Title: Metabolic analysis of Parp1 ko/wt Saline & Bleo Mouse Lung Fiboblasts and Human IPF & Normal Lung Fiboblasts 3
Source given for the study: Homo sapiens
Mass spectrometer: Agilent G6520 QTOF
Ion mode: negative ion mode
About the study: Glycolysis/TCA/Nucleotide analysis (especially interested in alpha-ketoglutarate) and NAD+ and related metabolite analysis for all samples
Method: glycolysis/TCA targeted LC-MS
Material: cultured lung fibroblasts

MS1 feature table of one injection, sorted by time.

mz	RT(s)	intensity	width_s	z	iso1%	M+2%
882.021	1905	5.2e2	13	-	-	-
271.154	1905	5.1e2	14	-	-	-
1006.983	1905	5.1e2	24	-	-	-
312.911	1906	9.5e2	6	-	-	-
311.167	1908	8.0e2	13	-	-	-
985.013	1908	6.0e2	8	-	-	-
136.891	1909	8.4e2	72	-	-	-
325.017	1909	6.9e2	8	-	-	-
233.925	1909	6.4e2	28	-	-	-
209.066	1909	5.7e2	13	-	-	-
121.036	1910	1.0e3	7	-	-	-
150.933	1910	6.0e2	19	-	-	-
234.922	1911	7.7e2	29	-	-	-
909.059	1911	5.1e2	14	-	-	-
828.990	1911	5.1e2	17	-	-	-
725.518	1911	4.8e2	10	-	-	-
305.248	1912	7.5e2	19	-	-	-
185.152	1912	6.9e2	13	-	-	-
225.080	1913	4.9e2	19	-	-	-
796.028	1914	4.9e2	8	-	-	-
1036.069	1914	4.8e2	14	-	-	-
121.032	1915	1.1e3	74	-	-	-
299.005	1915	7.0e2	17	-	-	-
130.087	1915	6.4e2	45	-	-	-
235.181	1916	1.2e3	41	-	-	-
336.897	1917	9.2e2	22	-	-	-
174.989	1917	7.4e2	14	-	-	-
1034.983	1917	6.6e2	26	-	-	-
263.052	1918	9.4e2	20	-	-	-
223.019	1918	8.2e2	15	-	-	-
274.046	1918	5.0e2	8	-	-	-
209.932	1919	9.0e2	39	-	-	-
211.066	1919	5.1e2	16	-	-	-
828.981	1920	6.1e2	8	-	-	-
293.175	1921	7.6e2	8	-	-	-
968.998	1921	6.2e2	60	-	-	-
271.084	1921	5.9e2	30	-	-	-
469.937	1921	4.8e2	11	-	-	-
146.023	1921	4.8e2	14	-	-	-
265.147	1922	6.0e2	22	-	-	-
